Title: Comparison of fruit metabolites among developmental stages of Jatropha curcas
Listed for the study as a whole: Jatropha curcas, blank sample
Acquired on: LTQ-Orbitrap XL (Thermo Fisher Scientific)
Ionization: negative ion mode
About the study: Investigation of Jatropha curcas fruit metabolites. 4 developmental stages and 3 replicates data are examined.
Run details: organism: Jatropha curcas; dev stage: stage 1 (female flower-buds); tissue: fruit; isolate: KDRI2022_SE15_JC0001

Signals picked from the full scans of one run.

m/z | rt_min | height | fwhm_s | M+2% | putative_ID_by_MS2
815.129 | 25.43 | 4.4e6 | 9 | 9 |
475.217 | 25.49 | 5.4e6 | 9 | 3 |
515.248 | 25.52 | 4.1e6 | 9 | 3 |
445.076 | 25.55 | 2.5e6 | 9 | - |
160.956 | 25.64 | 1.7e6 | 149 | - |
493.228 | 25.73 | 1.1e7 | 12 | 2 |
415.102 | 25.73 | 6.3e6 | 9 | 1 |
345.170 | 25.75 | 1.5e6 | 10 | - |
551.103 | 25.87 | 1.6e7 | 12 | 4 |
1057.208 | 25.87 | 5.7e6 | 9 | 13 |
343.045 | 25.87 | 2.1e6 | 11 | - |
854.206 | 25.87 | 1.3e6 | 12 | 9 |
407.191 | 25.93 | 1.7e6 | 9 | - |
463.253 | 26.11 | 1.5e6 | 9 | - |
493.227 | 26.14 | 8.6e6 | 12 | 3 |
461.107 | 26.37 | 1.4e6 | 9 | - |
561.290 | 26.43 | 1.6e6 | 9 | 5 |
287.055 | 26.88 | 2.3e6 | 11 | - |
493.227 | 26.88 | 1.6e6 | 11 | 3 |
593.128 | 27.02 | 2.2e6 | 11 | 6 |
209.118 | 27.32 | 3.5e6 | 12 | - |
455.264 | 27.32 | 3.2e6 | 8 | - |
576.237 | 27.32 | 2.4e6 | 12 | 4 |
227.128 | 27.34 | 2.0e7 | 12 | 1 |
447.097 | 27.34 | 1.7e6 | 12 | 68 |
273.134 | 27.34 | 1.4e6 | 12 | - |
259.154 | 27.49 | 2.7e6 | 12 | - |
229.144 | 28.05 | 1.3e6 | 23 | - |
657.108 | 28.40 | 4.4e6 | 11 | 7 |
287.055 | 28.49 | 1.3e6 | 9 | - |
348.101 | 28.79 | 6.1e6 | 361 | 1 |
285.040 | 28.99 | 9.3e6 | 14 | 1 |
529.337 | 29.23 | 2.7e6 | 9 | 3 |
459.222 | 29.35 | 3.5e6 | 11 | 2 |
160.956 | 29.40 | 2.0e6 | 237 | - |
207.059 | 29.64 | 1.6e6 | 359 | - |
609.326 | 29.67 | 1.7e6 | 10 | 6 |
547.185 | 29.98 | 1.4e6 | 12 | 54 |
327.217 | 30.01 | 3.1e7 | 12 | 1 |
655.441 | 30.01 | 4.3e6 | 8 | 7 |
676.325 | 30.01 | 2.5e6 | 10 | 7 |
162.953 | 30.12 | 1.3e6 | 45 | - |
162.953 | 30.24 | 1.3e6 | 10 | - |
271.060 | 30.44 | 8.1e7 | 15 | 1 |
543.128 | 30.44 | 3.0e7 | 10 | 5 |
151.004 | 30.44 | 3.1e6 | 11 | - |
815.197 | 30.44 | 2.5e6 | 8 | 11 |
620.169 | 30.46 | 3.2e6 | 16 | 6 |
579.105 | 30.46 | 1.8e6 | 15 | 30 |
334.056 | 30.46 | 1.3e6 | 18 | - |
978.409 | 30.72 | 5.6e6 | 9 | 12 |
932.403 | 30.72 | 1.7e6 | 11 | 16 |
527.321 | 30.78 | 7.4e6 | 14 | 4 |
301.071 | 30.89 | 1.3e6 | 11 | - |
441.284 | 30.95 | 1.9e6 | 11 | - |
160.956 | 31.01 | 2.3e6 | 33 | - |
521.274 | 31.21 | 2.9e6 | 10 | 4 |
271.060 | 31.24 | 2.2e7 | 12 | 1 |
543.128 | 31.24 | 2.6e6 | 8 | 5 |
620.169 | 31.24 | 1.3e6 | 12 | 6 |
329.232 | 31.29 | 1.4e7 | 29 | 1 |
661.357 | 31.46 | 1.7e6 | 10 | 7 |
162.953 | 31.55 | 1.5e6 | 62 | - |
483.295 | 31.70 | 1.7e6 | 14 | 3 |
525.305 | 31.76 | 1.6e6 | 19 | 5 |
285.040 | 31.99 | 1.9e6 | 18 | - |
477.248 | 32.20 | 1.4e6 | 9 | - |
160.956 | 32.32 | 2.6e6 | 51 | - |
207.059 | 32.43 | 1.8e6 | 119 | - |
285.040 | 32.49 | 1.9e6 | 14 | - |
251.092 | 32.58 | 1.6e6 | 11 | - |
325.201 | 32.70 | 1.1e7 | 10 | 1 |
287.222 | 32.73 | 1.8e6 | 12 | - |
439.268 | 32.78 | 5.5e6 | 16 | 2 |
162.953 | 32.81 | 1.7e6 | 72 | - |
160.956 | 32.87 | 2.6e6 | 18 | - |
348.101 | 32.99 | 6.2e6 | 384 | - |
160.956 | 33.25 | 2.8e6 | 9 | - |
580.324 | 33.49 | 1.6e6 | 11 | 6 |
341.232 | 33.96 | 2.4e6 | 11 | - |
433.222 | 33.96 | 1.5e6 | 9 | - |
395.243 | 34.02 | 1.4e6 | 16 | - |
327.217 | 34.34 | 7.7e6 | 12 | 1 |
343.045 | 34.54 | 8.5e6 | 12 | 1 |
322.202 | 34.57 | 1.3e6 | 12 | - |
162.953 | 34.69 | 1.9e6 | 77 | - |
285.206 | 34.87 | 1.3e6 | 18 | - |
875.324 | 35.01 | 1.3e6 | 384 | - |
160.956 | 35.04 | 3.1e6 | 104 | - |
218.962 | 35.10 | 5.9e6 | 382 | - |
220.959 | 35.10 | 3.8e6 | 382 | - |
162.953 | 35.28 | 2.1e6 | 53 | - |
697.210 | 35.28 | 1.4e6 | 330 | - |
160.956 | 35.31 | 3.4e6 | 30 | - |
207.059 | 35.34 | 2.2e6 | 262 | - |
160.956 | 35.63 | 3.1e6 | 16 | - |
160.956 | 35.93 | 3.3e6 | 62 | - |
535.362 | 36.19 | 3.9e7 | 12 | 5 |
1025.727 | 36.22 | 7.6e6 | 9 | 19 |
838.466 | 36.22 | 2.8e6 | 14 | 13 |
709.326 | 36.22 | 2.0e6 | 12 | 59 |
309.206 | 36.31 | 2.2e6 | 12 | - |
307.191 | 36.39 | 2.2e6 | 12 | - |
1024.467 | 36.39 | 2.0e6 | 11 | 15 |
675.358 | 36.39 | 1.6e6 | 11 | 10 |
721.363 | 36.42 | 2.4e7 | 11 | 7 |
162.953 | 36.60 | 2.2e6 | 68 | - |
449.229 | 36.60 | 2.0e6 | 12 | - |
600.179 | 36.71 | 1.7e6 | 12 | 5 |
471.039 | 36.71 | 1.3e6 | 12 | 56 |
251.071 | 36.74 | 3.4e7 | 13 | 1 |
503.148 | 36.74 | 6.4e6 | 10 | 5 |
293.175 | 36.80 | 1.6e6 | 10 | - |
801.463 | 36.85 | 7.7e6 | 12 | - |
1115.599 | 36.91 | 2.1e6 | 23 | - |
985.455 | 36.94 | 6.6e6 | 20 | 52 |
811.491 | 36.99 | 4.0e7 | 15 | 10 |
765.486 | 37.02 | 7.0e7 | 16 | 9 |
721.460 | 37.02 | 7.1e6 | 15 | 7 |
721.442 | 37.02 | 1.5e6 | 13 | 9 |
1114.596 | 37.10 | 3.5e6 | 23 | - |
801.463 | 37.15 | 8.2e6 | 14 | 25 |
721.364 | 37.15 | 4.1e6 | 8 | 9 |
828.482 | 37.15 | 2.5e6 | 12 | 7 |
257.175 | 37.27 | 5.9e6 | 11 | 1 |
160.956 | 37.27 | 3.1e6 | 14 | - |
781.378 | 37.30 | 1.4e6 | 19 | 13 |
309.206 | 37.39 | 1.1e7 | 12 | 1 |
160.956 | 37.44 | 3.1e6 | 17 | - |
474.261 | 37.88 | 3.6e6 | 11 | 2 |
207.059 | 37.97 | 2.2e6 | 65 | - |
309.206 | 38.15 | 5.8e6 | 12 | 1 |
518.251 | 38.15 | 2.2e6 | 14 | 4 |
162.953 | 38.26 | 2.4e6 | 72 | - |
220.959 | 38.29 | 4.0e6 | 89 | - |
160.956 | 38.29 | 3.8e6 | 35 | - |
593.271 | 38.58 | 2.0e7 | 15 | 5 |
723.378 | 38.58 | 3.0e6 | 10 | 7 |
309.206 | 38.61 | 2.7e6 | 12 | - |
160.956 | 38.64 | 3.4e6 | 17 | - |
505.279 | 38.76 | 1.7e6 | 16 | 4 |
162.953 | 38.84 | 2.4e6 | 77 | - |
447.237 | 39.02 | 1.3e6 | 16 | 4 |
311.222 | 39.26 | 8.2e6 | 12 | 1 |
343.167 | 39.43 | 1.7e6 | 12 | 26 |
309.206 | 39.52 | 1.7e7 | 10 | 1 |
693.326 | 39.63 | 2.5e6 | 19 | - |
311.222 | 39.72 | 5.8e6 | 14 | 1 |
160.956 | 39.92 | 4.1e6 | 72 | - | C6H3Cl2O-
309.206 | 40.01 | 3.3e6 | 12 | - |
908.543 | 40.16 | 1.8e7 | 11 | 10 |
898.515 | 40.16 | 4.3e6 | 15 | 24 |
862.539 | 40.16 | 2.5e6 | 13 | 12 |
832.528 | 40.16 | 1.9e6 | 15 | 11 |
1211.647 | 40.19 | 1.7e6 | 15 | 23 |
1082.507 | 40.19 | 1.3e6 | 13 | 60 |
311.222 | 40.25 | 2.3e6 | 11 | - |
699.379 | 40.28 | 2.4e6 | 11 | 7 |
162.953 | 40.31 | 2.5e6 | 16 | - |
162.953 | 40.46 | 2.4e6 | 25 | - |
476.277 | 40.49 | 9.2e6 | 12 | 2 |
527.284 | 40.61 | 2.5e6 | 12 | 3 |
562.313 | 40.63 | 4.6e6 | 14 | 4 |
559.310 | 40.78 | 1.3e7 | 12 | 4 |
862.414 | 40.81 | 1.7e6 | 12 | 10 |
577.267 | 41.13 | 1.4e7 | 15 | 4 |
311.222 | 41.13 | 7.8e6 | 12 | 2 |
520.266 | 41.16 | 3.7e6 | 17 | 3 |
699.379 | 41.27 | 1.8e6 | 12 | 7 |
559.310 | 41.42 | 2.6e6 | 11 | 4 |
291.196 | 41.56 | 1.6e6 | 12 | - |
311.222 | 41.59 | 1.9e6 | 12 | - |
162.953 | 41.62 | 2.9e6 | 54 | - |
160.956 | 41.71 | 4.4e6 | 12 | - |
162.953 | 41.86 | 2.8e6 | 14 | - |
311.222 | 41.95 | 1.7e6 | 12 | - |
293.211 | 42.03 | 5.4e6 | 12 | 2 |
595.287 | 42.17 | 2.6e7 | 17 | 4 |
162.953 | 42.28 | 2.9e6 | 7 | - |
160.956 | 42.31 | 4.4e6 | 10 | - |
309.206 | 42.37 | 1.5e6 | 12 | - |
160.956 | 42.46 | 4.5e6 | 12 | - |
220.959 | 42.46 | 4.3e6 | 259 | - |
160.956 | 42.66 | 4.4e6 | 7 | - |
162.953 | 42.81 | 2.9e6 | 35 | - |
529.300 | 43.05 | 2.5e6 | 11 | 3 |
160.956 | 43.28 | 5.1e6 | 11 | - |
162.953 | 43.28 | 3.1e6 | 18 | - |
218.962 | 43.34 | 7.3e6 | 1187 | - |
220.959 | 43.34 | 4.6e6 | 839 | - |
875.324 | 43.34 | 1.3e6 | 546 | - |
561.326 | 43.40 | 1.7e6 | 12 | 5 |
162.953 | 43.61 | 3.2e6 | 19 | - |
537.081 | 43.66 | 7.1e6 | 14 | 4 |
295.227 | 43.84 | 5.8e6 | 14 | 1 |
160.956 | 43.84 | 5.0e6 | 19 | - |
160.956 | 44.31 | 5.2e6 | 23 | - |
162.953 | 44.31 | 3.4e6 | 12 | - |
267.196 | 44.66 | 1.7e6 | 12 | - |
605.274 | 44.72 | 1.7e6 | 12 | 5 |
297.152 | 44.78 | 1.7e6 | 35 | 4 |
160.956 | 44.81 | 5.5e6 | 21 | - |
162.953 | 44.90 | 3.4e6 | 18 | - |
579.282 | 44.99 | 3.7e6 | 18 | 5 |
564.329 | 45.05 | 6.8e6 | 28 | 4 |
162.953 | 45.34 | 3.4e6 | 26 | - |
160.956 | 45.37 | 5.0e6 | 21 | - |
265.147 | 45.40 | 5.5e6 | 19 | 4 |
160.956 | 45.52 | 5.1e6 | 9 | - |
162.953 | 45.66 | 3.7e6 | 9 | - |
160.956 | 45.72 | 5.6e6 | 16 | - |
697.210 | 45.72 | 1.7e6 | 611 | - |
160.956 | 45.93 | 5.6e6 | 16 | - |
162.953 | 46.22 | 2.7e6 | 8 | - |
152.996 | 46.24 | 3.1e6 | 22 | - |
780.328 | 46.24 | 2.8e6 | 27 | 7 |
863.445 | 46.24 | 2.3e6 | 15 | 13 |
431.219 | 46.27 | 3.6e7 | 25 | 2 |
297.152 | 46.36 | 3.3e6 | 20 | 4 |
162.953 | 46.55 | 3.8e6 | 20 | - |
160.956 | 46.64 | 6.0e6 | 28 | - |
160.956 | 46.85 | 6.1e6 | 18 | - |
160.956 | 47.08 | 5.8e6 | 11 | - |
162.953 | 47.23 | 3.8e6 | 49 | - |
160.956 | 47.26 | 5.8e6 | 11 | - |
269.211 | 47.49 | 1.2e7 | 14 | 1 |
160.956 | 47.63 | 6.1e6 | 23 | - |
162.953 | 47.75 | 3.8e6 | 21 | - |
207.059 | 47.87 | 4.5e6 | 346 | - |
431.219 | 47.93 | 4.3e6 | 32 | - |
160.956 | 48.17 | 5.9e6 | 18 | - |
162.953 | 48.17 | 3.8e6 | 19 | - |
160.956 | 48.43 | 6.0e6 | 22 | - |
311.168 | 48.63 | 7.3e6 | 27 | 5 |
295.227 | 48.63 | 1.5e6 | 13 | - |
555.283 | 48.71 | 1.6e7 | 22 | 4 |
162.953 | 48.93 | 4.0e6 | 9 | - |
160.956 | 48.96 | 5.9e6 | 22 | - |
309.173 | 49.25 | 4.1e6 | 18 | - |
162.953 | 49.31 | 4.0e6 | 23 | - |
160.956 | 49.40 | 6.2e6 | 25 | - |
311.168 | 49.52 | 5.6e6 | 21 | - |
162.953 | 49.67 | 4.0e6 | 14 | - |
162.953 | 49.84 | 3.9e6 | 16 | - |
162.953 | 50.11 | 3.9e6 | 7 | - |
207.059 | 50.32 | 7.2e6 | 221 | 4 |
304.112 | 50.35 | 1.3e6 | 123 | - |
348.101 | 50.38 | 1.6e7 | 258 | 4 |
687.576 | 50.38 | 5.8e6 | 205 | - |
678.396 | 50.38 | 1.9e6 | 39 | 7 |
160.956 | 50.44 | 5.8e6 | 11 | - |
160.956 | 50.77 | 5.8e6 | 16 | - |
162.953 | 50.80 | 3.8e6 | 11 | - |
353.199 | 50.80 | 3.0e6 | 18 | 3 |
160.956 | 50.83 | 5.9e6 | 9 | - |
311.168 | 50.92 | 5.3e6 | 23 | 4 |
160.956 | 51.10 | 5.9e6 | 11 | - |
162.953 | 51.10 | 4.1e6 | 14 | - |
162.953 | 51.28 | 4.2e6 | 14 | - |
886.454 | 51.34 | 3.1e6 | 149 | 12 |
991.683 | 51.40 | 3.6e6 | 192 | 9 |
1064.699 | 51.40 | 2.0e6 | 223 | - |
162.953 | 51.43 | 3.9e6 | 14 | - |
1065.701 | 51.55 | 1.6e6 | 209 | 14 |
990.680 | 51.61 | 5.9e6 | 178 | - |
162.953 | 51.79 | 3.6e6 | 74 | - |
677.548 | 52.15 | 3.6e6 | 144 | 32 |
573.322 | 52.15 | 3.5e6 | 155 | 32 |
751.566 | 52.15 | 1.6e6 | 368 | 38 |
1178.427 | 52.78 | 1.8e6 | 632 | - |
160.956 | 54.59 | 3.3e6 | 24 | - |
160.956 | 54.98 | 3.1e6 | 7 | - |
162.953 | 55.13 | 2.2e6 | 110 | - |
861.540 | 55.49 | 1.4e6 | 322 | - |
160.956 | 55.55 | 3.5e6 | 61 | - |
160.956 | 56.25 | 3.4e6 | 31 | - |
761.595 | 56.91 | 4.5e6 | 7 | 8 |
688.580 | 56.91 | 3.7e6 | 7 | - |
715.590 | 56.91 | 1.9e6 | 7 | - |
